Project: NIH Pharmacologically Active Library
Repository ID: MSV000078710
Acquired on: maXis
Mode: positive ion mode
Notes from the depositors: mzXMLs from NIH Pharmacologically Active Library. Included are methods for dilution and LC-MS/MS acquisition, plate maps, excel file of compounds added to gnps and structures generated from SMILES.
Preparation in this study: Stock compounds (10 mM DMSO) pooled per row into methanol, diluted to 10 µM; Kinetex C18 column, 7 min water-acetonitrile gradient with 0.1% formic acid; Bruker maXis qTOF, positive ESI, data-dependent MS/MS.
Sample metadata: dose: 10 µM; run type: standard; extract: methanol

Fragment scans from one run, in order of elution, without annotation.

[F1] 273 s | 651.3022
214.108: 100 / 382.193: 84 / 221.078: 74 / 381.185: 68 / 633.284: 57 / 160.046: 53 /
634.283: 53 / 395.196: 44 / 220.158: 41 / 134.155: 41 / 324.140: 40 / 106.066: 39 /
155.064: 39 / 176.891: 39 / 222.092: 39 / 396.220: 38 / 240.126: 37 / 70.054: 37 /
270.076: 37 / 413.235: 37 / 253.135: 36 / 275.097: 36

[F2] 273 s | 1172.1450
251.126: 100 / 943.958: 32 / 301.172: 31 / 944.006: 28 / 566.931: 27 / 538.106: 23 /
896.192: 23 / 427.339: 21 / 252.125: 21 / 832.379: 21 / 823.148: 20 / 288.900: 19 /
465.213: 19 / 634.750: 19 / 249.147: 18 / 487.939: 18 / 528.162: 18 / 635.292: 18 /
981.503: 18 / 497.717: 17 / 753.968: 17 / 1029.036: 16

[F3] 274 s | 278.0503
123.025: 100 / 124.028: 43 / 151.005: 28 / 95.031: 24 / 137.024: 11 / 152.004: 10 /
182.011: 9 / 147.056: 9 / 148.023: 8 / 111.840: 8 / 113.045: 8 / 73.017: 8 /
157.048: 8 / 236.947: 8 / 227.056: 8 / 166.084: 7 / 114.930: 7 / 137.006: 7 /
95.055: 7 / 108.018: 7 / 181.015: 7 / 198.930: 7

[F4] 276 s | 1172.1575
251.127: 100 / 720.872: 19 / 944.007: 18 / 368.131: 17 / 138.880: 16 / 533.959: 14 /
124.044: 14 / 250.179: 13 / 321.153: 13 / 98.043: 13 / 103.876: 13 / 251.173: 13 /
770.949: 13 / 948.599: 12 / 219.865: 12 / 768.851: 12 / 252.317: 11 / 655.032: 11 /
710.001: 11 / 128.982: 11 / 948.961: 11 / 405.130: 10

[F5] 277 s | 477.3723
250.178: 100 / 160.042: 46 / 114.036: 24 / 163.084: 13 / 160.119: 13 / 310.097: 12 /
106.064: 11 / 138.998: 11 / 217.071: 11 / 252.188: 11 / 251.129: 11 / 310.033: 10 /
410.157: 10 / 218.026: 10 / 330.964: 10 / 253.092: 10 / 258.078: 10 / 334.121: 10 /
287.078: 9 / 192.014: 9 / 292.051: 9 / 207.069: 8

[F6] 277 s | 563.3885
160.044: 100 / 217.033: 71 / 333.093: 69 / 379.064: 69 / 446.954: 69 / 318.693: 64 /
514.159: 61 / 175.080: 57 / 318.981: 57 / 156.065: 55 / 218.949: 55 / 348.947: 55 /
542.900: 53 / 124.004: 52 / 331.204: 51 / 337.272: 51 / 251.187: 49 / 329.234: 49 /
330.128: 49 / 423.951: 48 / 462.093: 48 / 472.799: 48

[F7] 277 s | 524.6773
333.087: 100 / 160.042: 83 / 259.068: 61 / 146.064: 50 / 114.039: 41 / 161.048: 39 /
208.108: 37 / 106.065: 36 / 250.182: 30 / 162.045: 29 / 188.077: 28 / 261.089: 28 /
273.035: 28 / 116.038: 27 / 241.066: 27 / 287.091: 26 / 128.057: 26 / 202.071: 26 /
142.034: 25 / 289.092: 24 / 297.234: 24 / 183.018: 23

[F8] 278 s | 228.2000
156.082: 100 / 171.104: 32 / 168.084: 28 / 142.058: 23 / 109.099: 23 / 91.056: 22 /
172.112: 22 / 133.102: 21 / 145.065: 21 / 95.086: 21 / 129.087: 21 / 138.035: 21 /
98.100: 20 / 151.034: 20 / 196.983: 20 / 97.970: 20 / 132.031: 20 / 170.090: 19 /
126.976: 18 / 130.054: 18 / 120.952: 17 / 147.119: 17

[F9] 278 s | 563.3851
463.275: 100 / 406.879: 94 / 558.716: 92 / 115.041: 90 / 291.127: 89 / 175.064: 84 /
271.092: 84 / 191.089: 82 / 279.083: 81 / 106.066: 79 / 161.042: 77 / 273.032: 77 /
273.160: 77 / 337.151: 77 / 222.904: 74 / 188.072: 73 / 376.940: 69 / 201.167: 68 /
259.091: 68 / 307.100: 68 / 395.221: 68 / 516.663: 68

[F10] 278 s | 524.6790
160.042: 100 / 106.067: 29 / 114.039: 27 / 161.045: 20 / 217.064: 17 / 213.064: 16 /
333.095: 15 / 163.082: 15 / 201.067: 15 / 215.085: 13 / 146.063: 13 / 241.057: 12 /
162.040: 12 / 279.118: 11 / 158.057: 10 / 173.065: 10 / 259.078: 10 / 248.099: 10 /
259.069: 10 / 350.116: 10 / 255.109: 9 / 74.913: 9

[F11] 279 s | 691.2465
160.045: 100 / 333.092: 46 / 106.067: 25 / 334.094: 24 / 201.067: 23 / 114.035: 22 /
160.068: 21 / 174.059: 20 / 259.072: 20 / 381.147: 17 / 335.090: 16 / 497.180: 16 /
114.053: 16 / 346.150: 15 / 217.070: 15 / 200.047: 14 / 290.089: 14 / 240.228: 14 /
241.055: 14 / 540.212: 14 / 106.123: 14 / 213.078: 14

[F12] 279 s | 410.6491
202.065: 100 / 203.102: 72 / 106.068: 61 / 370.158: 61 / 376.125: 60 / 148.101: 58 /
114.034: 56 / 219.105: 56 / 145.079: 54 / 189.070: 54 / 341.230: 52 / 120.078: 47 /
143.032: 47 / 291.857: 46 / 213.062: 45 / 315.076: 45 / 105.031: 44 / 219.031: 43 /
259.076: 43 / 259.904: 43 / 270.149: 43 / 59.052: 42

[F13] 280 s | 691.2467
160.043: 100 / 333.086: 45 / 217.064: 37 / 114.037: 32 / 161.047: 32 / 106.066: 30 /
259.069: 30 / 191.087: 26 / 213.064: 25 / 278.128: 25 / 115.046: 24 / 241.057: 24 /
324.141: 24 / 381.148: 24 / 255.117: 23 / 163.090: 21 / 583.952: 21 / 141.044: 21 /
241.126: 21 / 259.099: 20 / 209.114: 20 / 376.831: 19

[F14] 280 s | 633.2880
633.284: 100 / 395.190: 65 / 160.042: 53 / 227.113: 27 / 265.138: 26 / 221.089: 25 /
228.113: 24 / 497.180: 23 / 284.150: 22 / 128.051: 22 / 215.088: 22 / 390.090: 22 /
404.477: 22 / 259.058: 21 / 304.911: 21 / 191.042: 21 / 193.093: 21 / 559.220: 21 /
158.967: 20 / 172.078: 20 / 324.135: 20 / 498.210: 20

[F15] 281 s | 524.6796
160.043: 100 / 114.038: 61 / 106.067: 58 / 333.093: 22 / 259.072: 20 / 201.065: 19 /
173.073: 16 / 213.065: 15 / 191.082: 11 / 146.062: 9 / 260.073: 9 / 208.106: 8 /
163.088: 8 / 118.066: 7 / 161.048: 7 / 115.022: 7 / 115.039: 6 / 200.039: 6 /
279.116: 6 / 334.091: 6 / 217.063: 6 / 251.117: 5

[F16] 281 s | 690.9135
160.042: 100 / 333.088: 57 / 324.134: 33 / 106.066: 31 / 334.099: 29 / 201.069: 28 /
161.048: 28 / 174.058: 26 / 350.125: 26 / 114.036: 22 / 514.187: 18 / 191.087: 17 /
173.074: 16 / 526.212: 15 / 315.221: 15 / 486.213: 14 / 256.916: 13 / 239.119: 13 /
294.266: 13 / 446.101: 13 / 251.128: 12 / 306.125: 12

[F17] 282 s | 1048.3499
333.091: 100 / 571.235: 72 / 201.064: 52 / 208.110: 43 / 169.145: 32 / 259.075: 31 /
384.157: 30 / 889.302: 30 / 730.278: 29 / 572.264: 28 / 107.973: 27 / 540.226: 27 /
591.155: 27 / 699.220: 27 / 714.454: 27 / 573.281: 27 / 479.162: 26 / 308.155: 26 /
379.146: 26 / 553.229: 26 / 160.037: 25 / 248.102: 25

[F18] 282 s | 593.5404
160.043: 100 / 114.039: 80 / 106.066: 76 / 161.048: 51 / 333.091: 48 / 201.073: 43 /
350.114: 42 / 228.080: 42 / 217.068: 39 / 297.773: 39 / 178.092: 34 / 192.083: 34 /
142.033: 33 / 203.074: 32 / 190.198: 31 / 236.072: 31 / 381.150: 31 / 206.083: 31 /
301.145: 31 / 335.097: 31 / 87.033: 30 / 214.099: 30

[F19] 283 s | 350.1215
160.044: 100 / 114.038: 53 / 106.066: 47 / 130.068: 17 / 201.065: 16 / 213.068: 16 /
115.040: 15 / 173.068: 15 / 202.065: 15 / 194.099: 14 / 132.045: 14 / 118.065: 14 /
217.061: 13 / 172.039: 12 / 203.079: 11 / 146.058: 11 / 287.081: 11 / 244.146: 10 /
255.116: 10 / 116.031: 10 / 225.106: 10 / 305.087: 10

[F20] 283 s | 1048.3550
333.091: 100 / 571.227: 66 / 730.264: 56 / 106.070: 51 / 398.190: 49 / 553.254: 48 /
191.082: 45 / 889.320: 45 / 324.142: 45 / 202.091: 43 / 248.893: 42 / 208.099: 40 /
543.216: 39 / 731.269: 38 / 889.265: 38 / 438.155: 35 / 259.080: 34 / 406.971: 34 /
130.156: 33 / 157.056: 32 / 249.100: 31 / 259.039: 31

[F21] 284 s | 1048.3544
333.093: 100 / 889.318: 80 / 106.063: 55 / 486.222: 53 / 160.039: 52 / 1048.339: 47 /
572.085: 43 / 479.112: 39 / 174.078: 38 / 540.190: 38 / 553.202: 38 / 248.116: 38 /
438.177: 36 / 201.060: 34 / 208.122: 34 / 334.100: 34 / 71.044: 34 / 191.078: 34 /
550.131: 34 / 920.703: 34 / 704.249: 33 / 259.208: 32

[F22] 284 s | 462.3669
219.176: 100 / 362.268: 75 / 363.269: 58 / 249.159: 38 / 183.099: 37 / 266.170: 35 /
343.053: 35 / 376.186: 35 / 184.924: 35 / 106.064: 34 / 128.955: 33 / 162.975: 33 /
241.055: 33 / 321.185: 33 / 210.116: 32 / 322.238: 32 / 386.360: 32 / 142.034: 31 /
212.016: 31 / 160.104: 30 / 280.131: 30 / 103.092: 30

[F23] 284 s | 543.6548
160.043: 100 / 305.093: 46 / 114.036: 44 / 437.083: 29 / 175.096: 26 / 248.086: 25 /
150.963: 24 / 155.975: 22 / 437.139: 21 / 351.170: 21 / 215.049: 20 / 259.061: 20 /
524.286: 20 / 217.825: 20 / 353.819: 19 / 361.131: 19 / 422.040: 19 / 391.089: 18 /
414.809: 18 / 206.040: 18 / 482.149: 18 / 249.141: 18

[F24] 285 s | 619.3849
321.182: 100 / 322.187: 27 / 339.190: 14 / 160.042: 6 / 340.194: 5 / 323.185: 5 /
143.051: 4 / 338.849: 3 / 320.265: 3 / 485.862: 3 / 320.187: 3 / 340.852: 3 /
397.174: 3 / 280.968: 3 / 169.099: 3 / 232.111: 3 / 321.370: 3 / 388.150: 3 /
517.151: 3 / 163.089: 3 / 209.111: 3 / 324.127: 3

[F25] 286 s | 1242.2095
943.989: 100 / 711.998: 27 / 299.213: 25 / 750.693: 22 / 944.998: 20 / 615.207: 19 /
755.308: 19 / 939.153: 19 / 381.346: 18 / 1187.098: 18 / 321.189: 17 / 819.937: 16 /
1098.142: 16 / 942.108: 16 / 1093.490: 16 / 950.974: 14 / 568.815: 14 / 945.997: 14 /
638.593: 14 / 656.287: 14 / 751.670: 14 / 890.274: 14

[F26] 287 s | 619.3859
321.182: 100 / 339.193: 23 / 322.186: 16 / 340.197: 10 / 323.188: 3 / 341.128: 3 /
190.105: 3 / 145.077: 3 / 208.076: 2 / 326.194: 2 / 258.120: 2 / 199.777: 2 /
476.278: 2 / 172.125: 2 / 252.248: 2 / 258.894: 2 / 261.846: 2 / 354.074: 2 /
160.044: 2 / 416.843: 2 / 615.420: 2 / 611.427: 2

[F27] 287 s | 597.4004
299.200: 100 / 300.203: 26 / 171.113: 19 / 301.210: 12 / 281.195: 11 / 172.119: 11 /
300.159: 11 / 149.097: 10 / 213.164: 10 / 163.113: 10 / 137.101: 9 / 222.131: 9 /
173.095: 8 / 119.087: 8 / 209.128: 8 / 298.794: 8 / 141.073: 8 / 382.918: 8 /
105.074: 7 / 232.114: 7 / 163.089: 7 / 174.141: 7

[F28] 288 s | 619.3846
321.182: 100 / 322.185: 21 / 339.193: 20 / 340.200: 3 / 341.206: 2 / 323.193: 2 /
93.881: 2 / 284.969: 2 / 310.759: 2 / 477.291: 2 / 160.045: 2 / 294.936: 2 /
476.274: 2 / 321.121: 2 / 274.890: 2 / 437.117: 2 / 183.067: 2 / 291.946: 2 /
257.276: 1 / 310.058: 1 / 325.957: 1 / 161.062: 1

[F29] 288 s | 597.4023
299.199: 100 / 300.206: 39 / 156.087: 27 / 231.170: 26 / 281.193: 26 / 159.119: 24 /
145.098: 23 / 160.041: 22 / 207.113: 20 / 119.086: 18 / 107.085: 17 / 154.035: 16 /
121.061: 16 / 302.992: 16 / 303.186: 16 / 109.066: 15 / 255.177: 15 / 424.464: 15 /
468.869: 15 / 106.058: 15 / 176.111: 15 / 211.246: 15

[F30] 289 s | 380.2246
321.182: 100 / 143.099: 51 / 94.944: 44 / 336.355: 41 / 118.077: 39 / 237.049: 39 /
219.155: 38 / 99.138: 37 / 115.061: 36 / 144.093: 36 / 123.117: 33 / 314.176: 33 /
179.076: 33 / 186.087: 33 / 295.199: 33 / 323.690: 33 / 169.975: 32 / 282.191: 31 /
355.161: 31 / 348.159: 30 / 122.051: 30 / 162.135: 30

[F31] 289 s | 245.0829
117.059: 100 / 158.078: 98 / 187.097: 88 / 103.056: 86 / 168.060: 81 / 184.073: 79 /
101.950: 76 / 186.091: 71 / 208.913: 66 / 119.016: 60 / 130.068: 59 / 171.030: 59 /
231.093: 57 / 194.075: 41

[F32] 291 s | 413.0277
165.047: 100 / 130.078: 39 / 125.017: 28 / 129.071: 27 / 115.053: 17 / 167.043: 11 /
128.066: 10 / 127.013: 8 / 131.081: 8 / 166.049: 6 / 147.085: 5 / 145.072: 5 /
245.891: 5 / 396.195: 5 / 128.946: 5 / 319.134: 5 / 185.050: 5 / 67.930: 4 /
127.046: 4 / 371.223: 4 / 105.027: 4 / 129.902: 4

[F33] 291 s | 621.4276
621.419: 100 / 160.046: 32 / 257.044: 27 / 342.122: 26 / 163.094: 25 / 462.282: 25 /
191.081: 24 / 132.098: 23 / 215.085: 23 / 337.945: 22 / 545.073: 22 / 183.059: 22 /
396.460: 21 / 266.134: 21 / 105.029: 20 / 408.152: 20 / 100.901: 20 / 527.413: 20 /
531.186: 20 / 358.262: 19 / 468.189: 19 / 269.074: 19

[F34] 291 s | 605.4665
160.041: 100 / 333.093: 96 / 106.068: 73 / 114.039: 66 / 279.113: 43 / 202.071: 39 /
367.444: 34 / 174.058: 31 / 256.116: 30 / 163.089: 30 / 217.066: 30 / 259.077: 30 /
324.137: 30 / 450.133: 30 / 175.088: 29 / 287.086: 29 / 296.137: 28 / 95.989: 27 /
176.053: 27 / 219.173: 27 / 191.089: 26 / 202.029: 26

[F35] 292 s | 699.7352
160.043: 100 / 114.038: 41 / 333.084: 39 / 162.036: 36 / 106.072: 31 / 173.073: 30 /
564.164: 28 / 187.055: 27 / 114.869: 26 / 466.154: 26 / 91.056: 26 / 504.950: 26 /
75.907: 25 / 217.069: 25 / 203.102: 25 / 581.200: 24 / 321.150: 24 / 201.071: 23 /
253.118: 23 / 279.110: 23 / 515.189: 23 / 556.212: 23

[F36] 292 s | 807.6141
160.045: 100 / 333.094: 68 / 106.066: 41 / 334.095: 27 / 161.047: 26 / 515.230: 25 /
514.219: 21 / 114.055: 19 / 191.105: 19 / 216.093: 18 / 391.148: 18 / 173.050: 17 /
324.141: 17 / 191.078: 17 / 114.034: 17 / 201.068: 17 / 306.099: 17 / 760.695: 17 /
162.037: 17 / 566.700: 17 / 104.054: 16 / 209.120: 16

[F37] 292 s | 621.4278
621.420: 100 / 106.064: 15 / 371.258: 11 / 114.038: 10 / 297.162: 10 / 161.050: 10 /
160.044: 10 / 424.874: 10 / 285.103: 9 / 245.117: 9 / 464.539: 9 / 223.064: 9 /
135.118: 8 / 279.985: 8 / 186.057: 8 / 287.078: 8 / 307.114: 8 / 432.841: 8 /
173.071: 8 / 320.935: 8 / 519.281: 8 / 365.136: 7

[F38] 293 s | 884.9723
349.932: 100 / 474.944: 82 / 476.940: 53 / 492.956: 51 / 347.930: 50 / 199.002: 42 /
295.004: 42 / 884.964: 31 / 299.000: 30 / 494.941: 30 / 490.968: 30 / 882.953: 29 /
321.142: 26 / 493.955: 26 / 492.655: 23 / 189.010: 22 / 412.987: 22 / 457.365: 21 /
306.892: 20 / 472.946: 20 / 377.044: 20 / 281.062: 20

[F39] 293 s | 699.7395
160.043: 100 / 106.066: 50 / 381.155: 36 / 106.051: 26 / 588.626: 25 / 336.147: 24 /
221.122: 23 / 280.115: 23 / 163.089: 21 / 217.065: 21 / 333.090: 21 / 385.207: 21 /
213.052: 21 / 117.037: 21 / 261.115: 21 / 114.038: 20 / 134.056: 20 / 222.910: 20 /
175.064: 20 / 234.134: 20 / 324.142: 20 / 382.182: 19

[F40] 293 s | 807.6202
160.042: 100 / 106.067: 25 / 333.093: 24 / 515.219: 24 / 336.969: 21 / 133.035: 20 /
259.075: 20 / 540.179: 19 / 173.949: 18 / 201.066: 17 / 521.860: 17 / 348.167: 17 /
279.116: 16 / 179.071: 15 / 388.880: 15 / 759.921: 15 / 289.096: 15 / 485.060: 15 /
338.186: 15 / 723.911: 15 / 145.074: 14 / 208.120: 14

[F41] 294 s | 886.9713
474.946: 100 / 492.942: 92 / 349.932: 70 / 472.950: 58 / 347.929: 50 / 189.008: 48 /
348.936: 44 / 351.916: 41 / 295.006: 41 / 475.948: 41 / 313.014: 40 / 235.081: 37 /
206.915: 36 / 313.136: 36 / 353.068: 35 / 476.943: 35 / 540.117: 35 / 473.245: 32 /
297.009: 32 / 477.948: 30 / 568.156: 30 / 170.991: 30

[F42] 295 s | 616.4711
279.120: 100 / 144.029: 92 / 447.493: 90 / 160.054: 87 / 313.189: 79 / 156.090: 75 /
409.444: 74 / 420.794: 74 / 289.100: 72 / 175.130: 67 / 223.103: 67 / 356.900: 67 /
413.275: 67 / 424.468: 62 / 479.143: 61 / 522.202: 61 / 333.084: 59 / 296.294: 57 /
152.051: 54 / 535.193: 54 / 105.123: 52 / 259.074: 52

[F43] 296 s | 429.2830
414.230: 100 / 287.961: 98 / 365.197: 94 / 133.849: 89 / 387.237: 89 / 109.069: 85 /
366.240: 81 / 333.082: 77 / 216.904: 74 / 219.034: 74 / 222.094: 74 / 259.064: 74 /
342.313: 70 / 387.857: 70 / 158.098: 68 / 146.097: 62 / 177.161: 51 / 228.911: 47 /
328.142: 47 / 106.058: 45 / 352.843: 26 / 380.942: 19

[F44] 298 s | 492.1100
246.926: 100 / 421.015: 30 / 146.064: 30 / 131.053: 29 / 160.050: 27 / 260.141: 26 /
114.038: 26 / 120.023: 25 / 201.087: 25 / 368.975: 25 / 116.034: 24 / 208.912: 24 /
421.051: 23 / 334.103: 23 / 410.810: 23 / 215.058: 22 / 248.086: 22 / 333.085: 22 /
386.129: 22 / 247.931: 22 / 267.857: 21 / 264.199: 21

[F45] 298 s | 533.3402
397.050: 100 / 114.034: 94 / 122.029: 94 / 174.059: 94 / 402.111: 94 / 173.071: 90 /
358.899: 82 / 405.130: 82 / 235.150: 80 / 345.224: 80 / 429.288: 80 / 220.152: 78 /
267.138: 78 / 372.370: 76 / 153.002: 75 / 171.978: 75 / 286.311: 75 / 321.253: 75 /
435.076: 75 / 487.891: 75 / 193.869: 73 / 244.815: 73

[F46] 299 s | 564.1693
160.968: 100 / 174.859: 97 / 114.095: 93 / 162.087: 85 / 291.191: 85 / 255.995: 81 /
519.151: 81 / 477.288: 78 / 160.041: 76 / 386.916: 75 / 493.273: 73 / 220.096: 71 /
226.951: 68 / 87.865: 64 / 190.086: 61 / 192.102: 61 / 395.482: 61 / 337.985: 59 /
213.072: 58 / 282.013: 56 / 562.340: 56 / 326.885: 54

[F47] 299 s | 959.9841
160.043: 100 / 501.168: 71 / 419.439: 56 / 333.092: 51 / 325.142: 49 / 316.104: 46 /
728.829: 45 / 402.203: 44 / 535.156: 43 / 301.203: 41 / 405.098: 41 / 606.711: 41 /
345.157: 40 / 531.878: 40 / 840.344: 40 / 787.198: 39 / 909.018: 39 / 551.107: 38 /
582.197: 38 / 542.895: 37 / 701.215: 37 / 754.034: 37

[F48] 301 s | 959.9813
333.088: 100 / 813.907: 65 / 195.934: 55 / 508.008: 55 / 730.690: 55 / 607.206: 52 /
611.835: 52 / 356.152: 51 / 644.485: 51 / 300.116: 49 / 325.131: 49 / 329.242: 49 /
622.282: 49 / 213.084: 48 / 413.784: 48 / 576.215: 48 / 115.011: 47 / 195.065: 47 /
552.210: 47 / 645.238: 47 / 259.067: 45 / 578.199: 45

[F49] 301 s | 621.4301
457.075: 100 / 114.042: 95 / 265.138: 90 / 316.940: 88 / 619.408: 84 / 161.032: 81 /
287.068: 79 / 619.574: 72 / 273.920: 67 / 497.055: 67 / 316.869: 65 / 145.963: 64 /
310.103: 64 / 413.137: 64 / 276.092: 62 / 255.142: 60 / 474.427: 60 / 160.044: 59 /
347.147: 59 / 479.853: 57 / 259.067: 55 / 509.068: 55

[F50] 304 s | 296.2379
296.236: 100 / 133.037: 61 / 196.113: 51 / 198.122: 49 / 238.153: 46 / 226.154: 41 /
196.980: 38 / 210.131: 38 / 216.087: 38 / 197.125: 34 / 184.118: 33 / 179.961: 30 /
224.786: 28 / 268.254: 26 / 178.810: 25 / 209.785: 24 / 237.104: 23 / 198.208: 14 /
186.903: 5

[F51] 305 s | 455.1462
237.129: 100 / 235.110: 42 / 171.080: 37 / 129.070: 31 / 147.079: 29 / 135.080: 27 /
131.853: 24 / 143.084: 24 / 183.091: 24 / 206.114: 24 / 154.067: 24 / 193.077: 24 /
273.126: 24 / 209.102: 23 / 240.149: 22 / 107.092: 22 / 222.119: 22 / 145.105: 21 /
182.072: 21 / 167.085: 20 / 179.080: 20 / 211.116: 20

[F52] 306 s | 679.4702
518.120: 100 / 160.109: 81 / 331.214: 81 / 535.133: 78 / 676.772: 76 / 505.312: 74 /
448.757: 72 / 406.156: 70 / 503.506: 70 / 131.018: 68 / 288.866: 68 / 472.842: 68 /
492.200: 68 / 161.047: 67 / 337.839: 67 / 316.112: 65 / 436.027: 65 / 381.155: 63 /
434.876: 63 / 405.158: 61 / 423.173: 61 / 546.096: 61

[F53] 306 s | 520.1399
520.134: 100 / 100.113: 33 / 260.087: 21 / 441.139: 17 / 299.093: 15 / 236.081: 14 /
73.993: 14 / 248.076: 13 / 278.088: 13 / 476.085: 13 / 246.815: 12 / 160.066: 12 /
222.068: 12 / 247.098: 12 / 209.079: 12 / 185.070: 11 / 390.998: 11 / 101.111: 11 /
421.006: 11 / 107.964: 11 / 202.178: 11 / 224.989: 11

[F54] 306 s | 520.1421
100.112: 100 / 201.091: 84 / 202.094: 45 / 447.040: 38 / 221.058: 36 / 219.076: 34 /
289.960: 34 / 159.045: 32 / 272.943: 32 / 234.081: 28 / 205.091: 28 / 277.085: 27 /
402.898: 26 / 127.068: 25 / 131.049: 25 / 230.934: 25 / 233.069: 24 / 296.233: 23 /
420.806: 22 / 111.975: 22 / 171.890: 22 / 172.046: 22

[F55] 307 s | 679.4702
442.136: 100 / 137.169: 83 / 426.307: 83 / 332.167: 76 / 482.801: 72 / 339.278: 71 /
292.885: 68 / 333.087: 68 / 324.138: 67 / 655.196: 67 / 107.025: 65 / 471.930: 65 /
147.083: 64 / 594.775: 61 / 460.174: 58 / 506.019: 58 / 570.787: 58 / 405.169: 57 /
600.477: 54 / 223.094: 53 / 232.068: 53 / 604.987: 53

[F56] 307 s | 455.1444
147.082: 100 / 223.104: 77 / 222.107: 63 / 263.141: 57 / 237.128: 56 / 159.075: 43 /
119.085: 40 / 224.118: 37 / 121.068: 34 / 265.159: 34 / 135.079: 33 / 236.120: 33 /
155.091: 30 / 235.115: 30 / 323.162: 28 / 161.097: 26 / 185.097: 25 / 197.098: 24 /
114.041: 23 / 209.137: 23 / 247.110: 23 / 191.061: 23

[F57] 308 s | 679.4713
389.064: 100 / 293.059: 76 / 121.914: 74 / 297.134: 68 / 390.152: 68 / 540.200: 68 /
428.945: 66 / 509.131: 66 / 650.198: 66 / 412.809: 65 / 540.908: 65 / 201.090: 62 /
342.257: 60 / 429.267: 60 / 629.756: 60 / 296.195: 59 / 636.060: 59 / 674.982: 59 /
437.191: 57 / 126.954: 56 / 312.171: 56 / 405.177: 56

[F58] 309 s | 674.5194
95.086: 100 / 79.092: 96 / 497.033: 93 / 234.150: 86 / 107.062: 84 / 292.905: 84 /
157.123: 79 / 361.169: 79 / 373.374: 77 / 307.187: 75 / 317.185: 75 / 145.019: 74 /
365.113: 72 / 497.193: 72 / 585.867: 72 / 160.051: 70 / 279.123: 70 / 491.171: 70 /
174.054: 68 / 200.050: 68 / 503.135: 68 / 302.174: 65

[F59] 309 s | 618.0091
372.821: 100 / 201.091: 72 / 546.929: 46 / 159.046: 41 / 202.102: 27 / 262.102: 21 /
547.924: 19 / 259.074: 18 / 233.048: 16 / 380.938: 16 / 209.045: 16 / 413.910: 15 /
489.484: 15 / 190.209: 15 / 142.034: 14 / 79.955: 13 / 276.082: 13 / 320.137: 13 /
206.074: 13 / 277.086: 13 / 234.116: 13 / 260.898: 13

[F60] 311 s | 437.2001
303.114: 100 / 133.012: 92 / 169.049: 89 / 222.129: 88 / 172.007: 86 / 271.000: 79 /
63.087: 77 / 135.081: 77 / 173.076: 76 / 251.105: 74 / 151.009: 70 / 101.059: 68 /
233.112: 68 / 234.110: 67 / 375.322: 67 / 223.148: 65 / 267.828: 65 / 405.791: 65 /
219.170: 58 / 408.204: 58 / 163.117: 53 / 259.083: 53
